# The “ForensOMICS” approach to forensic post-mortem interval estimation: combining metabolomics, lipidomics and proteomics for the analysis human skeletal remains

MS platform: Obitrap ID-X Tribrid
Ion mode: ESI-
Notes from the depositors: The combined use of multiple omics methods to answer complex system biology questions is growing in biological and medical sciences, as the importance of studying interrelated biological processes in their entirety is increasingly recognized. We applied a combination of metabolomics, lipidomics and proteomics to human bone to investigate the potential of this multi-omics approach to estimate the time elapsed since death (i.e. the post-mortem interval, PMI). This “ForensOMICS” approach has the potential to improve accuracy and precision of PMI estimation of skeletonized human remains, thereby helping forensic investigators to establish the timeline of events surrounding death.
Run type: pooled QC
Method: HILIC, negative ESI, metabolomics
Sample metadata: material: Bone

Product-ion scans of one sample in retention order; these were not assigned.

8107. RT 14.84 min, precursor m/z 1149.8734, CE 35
122.0321=46
152.9481=61
185.1250=62
209.8340=65
279.8733=76
281.1394=68
510.7028=80
659.3954=76
730.1425=70
929.7052=95
985.2529=94
998.7906=194
1013.8123=103
1014.8219=999

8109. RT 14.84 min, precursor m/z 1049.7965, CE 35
125.8703=631
143.1391=676
183.8977=663
216.0083=827
220.1013=925
242.0202=803
252.2714=764
290.0667=789
734.4540=999
1016.8057=893

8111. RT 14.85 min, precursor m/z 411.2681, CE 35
78.9185=999
80.9140=479
87.8713=439
107.9821=450
148.9488=469
325.9158=467

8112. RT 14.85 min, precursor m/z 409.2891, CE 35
92.8810=762
140.9797=806
141.9461=705
219.7689=999
252.8738=859
264.8788=773
310.3223=906

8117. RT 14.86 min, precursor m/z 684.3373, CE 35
112.9847=546
268.8454=285
290.0207=282
344.3179=371
360.0312=344
361.2794=321
505.3183=529
506.3204=999
557.2919=298
579.1239=330
638.4195=550

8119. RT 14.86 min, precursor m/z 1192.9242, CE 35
122.0945=41
161.0756=56
165.8587=56
165.8662=58
352.7097=67
442.0163=58
998.7889=138
1013.8099=125
1014.8220=999
1055.8729=101
1056.2147=77
1056.8682=856
1081.7643=74

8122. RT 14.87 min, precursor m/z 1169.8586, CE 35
115.0664=539
122.0331=656
163.8915=569
259.2660=654
330.8047=781
334.9011=643
983.7320=999
1161.0287=788

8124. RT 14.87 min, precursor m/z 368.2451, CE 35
66.9846=210
84.8837=201
148.1398=224
156.9980=299
192.7818=222
199.0451=311
224.0757=444
296.0983=364
324.0913=999

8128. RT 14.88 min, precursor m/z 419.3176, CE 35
75.1084=202
88.9154=216
89.0239=288
112.0378=207
148.9491=384
237.7853=245
249.8809=259
310.3358=231
357.2813=999

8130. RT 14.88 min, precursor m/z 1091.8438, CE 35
122.1133=562
268.2500=680
274.9170=739
335.9761=702
339.9753=674
359.9373=620
380.7031=720
449.6596=651
485.4923=770
498.4914=578
532.6093=714
556.6625=668
761.0571=770
971.1303=999

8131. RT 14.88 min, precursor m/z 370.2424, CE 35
68.9953=348
92.9431=355
112.9849=999
165.8354=375
165.9294=383
181.8048=448
189.8244=335
302.0257=425

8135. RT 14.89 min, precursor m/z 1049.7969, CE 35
104.9812=421
122.0591=609
144.9147=537
346.0706=763
386.7376=764
398.2104=864
415.8532=824
502.5330=851
732.7877=999

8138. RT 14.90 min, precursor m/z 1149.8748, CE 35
112.8436=60
113.1273=60
128.0461=59
157.1900=72
171.0493=66
194.0906=71
229.9733=85
267.8519=91
269.0233=78
338.8349=77
540.0767=81
590.8405=87
997.7849=213
1013.8189=999

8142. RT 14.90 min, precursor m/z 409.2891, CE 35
149.9531=835
190.9271=869
198.8648=919
229.9313=999
334.3703=958

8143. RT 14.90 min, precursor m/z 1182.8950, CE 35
399.3707=542
399.4185=593
492.0069=625
547.7045=601
665.3792=599
1014.8228=999

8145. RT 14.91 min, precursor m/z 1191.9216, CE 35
159.8172=55
433.2931=69
462.3719=60
470.7202=67
759.5259=130
765.2408=66
786.7725=54
865.1453=66
997.7823=227
1008.5401=65
1013.8184=751
1055.8656=999
1171.4554=72
1189.1465=64

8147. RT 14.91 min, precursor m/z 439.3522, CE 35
81.8899=274
166.9234=999
174.9550=460
234.9103=432
329.0789=349

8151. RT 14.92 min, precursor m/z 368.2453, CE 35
71.0873=209
78.0295=210
85.9485=276
98.0242=259
99.0621=263
187.7867=246
224.0764=368
231.9316=229
245.1600=261
280.7299=246
296.0974=266
314.8380=279
324.0913=999

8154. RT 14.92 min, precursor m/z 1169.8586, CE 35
125.0799=642
146.1628=617
189.8709=810
222.9310=880
228.2490=822
316.7492=765
344.9333=766
388.7351=880
439.4330=891
445.8121=999
467.3217=924
481.0714=839
747.8503=763
1124.4531=920

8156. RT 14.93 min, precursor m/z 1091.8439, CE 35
107.8977=440
117.9772=538
122.0852=563
127.8483=638
165.0492=759
212.9762=735
214.0113=782
214.0228=828
220.2072=663
249.7453=864
383.2546=953
560.7524=999

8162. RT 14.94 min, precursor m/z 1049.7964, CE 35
122.0672=919
130.9442=648
175.9151=663
244.9812=980
245.2664=769
361.8635=857
941.8671=999

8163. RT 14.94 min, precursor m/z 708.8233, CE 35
164.9272=637
174.9560=999
192.8277=513
194.1156=448
232.9144=518
368.8885=559
549.5798=466

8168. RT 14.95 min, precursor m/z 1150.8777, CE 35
135.1649=99
142.0316=87
168.9571=91
171.9827=75
221.8784=87
338.7064=103
452.4060=104
547.2502=127
587.8895=106
618.5496=94
666.3305=114
851.4641=116
998.7914=277
1014.8229=999

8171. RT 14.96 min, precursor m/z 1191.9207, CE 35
121.9940=69
182.1357=74
221.8414=71
243.8294=66
273.8225=66
326.1647=65
384.0289=77
586.8792=74
882.2425=80
998.7903=223
1013.8248=110
1014.8217=999
1055.8646=86
1056.8687=995

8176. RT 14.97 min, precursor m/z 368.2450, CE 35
107.8495=315
120.9374=361
127.8636=288
169.9353=336
207.7740=311
224.0766=605
227.2044=359
238.9546=329
293.1823=327
296.0965=397
324.0914=999

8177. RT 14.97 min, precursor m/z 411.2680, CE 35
78.9183=999
79.9649=410
93.9764=350
94.1170=354
221.1211=340
256.1438=359
311.9497=352

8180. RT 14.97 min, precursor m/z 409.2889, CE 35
66.9493=873
81.9138=816
107.8857=919
127.1248=999
144.0224=851
285.8891=862
324.8632=926

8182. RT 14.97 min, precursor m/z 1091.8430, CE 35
122.1012=518
208.9942=589
230.8848=671
323.1685=664
352.3679=836
360.8486=697
479.4942=687
531.3380=669
600.2394=891
886.8668=999
1055.8719=830

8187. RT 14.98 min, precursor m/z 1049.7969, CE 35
119.8963=604
122.0172=715
131.0446=683
203.9254=917
208.9993=887
267.0209=846
289.0136=866
349.7286=977
447.5355=990
588.1176=999
627.2870=913
633.8687=831

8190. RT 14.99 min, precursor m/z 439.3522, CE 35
91.0108=183
166.9236=999
174.9551=337
234.9100=217
407.0704=201

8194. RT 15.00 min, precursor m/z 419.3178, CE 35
86.0156=262
89.0239=365
105.1108=273
148.9489=455
216.9359=295
221.1781=308
237.0522=283
322.9961=280
342.2802=284
357.2811=999
389.9431=309

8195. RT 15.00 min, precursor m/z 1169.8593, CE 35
122.1503=817
128.8433=589
202.9436=684
214.1279=872
235.2036=823
266.8523=770
277.2181=781
398.3476=979
399.4640=834
414.8824=995
478.7916=999
575.8419=998
749.4199=933
940.1849=881
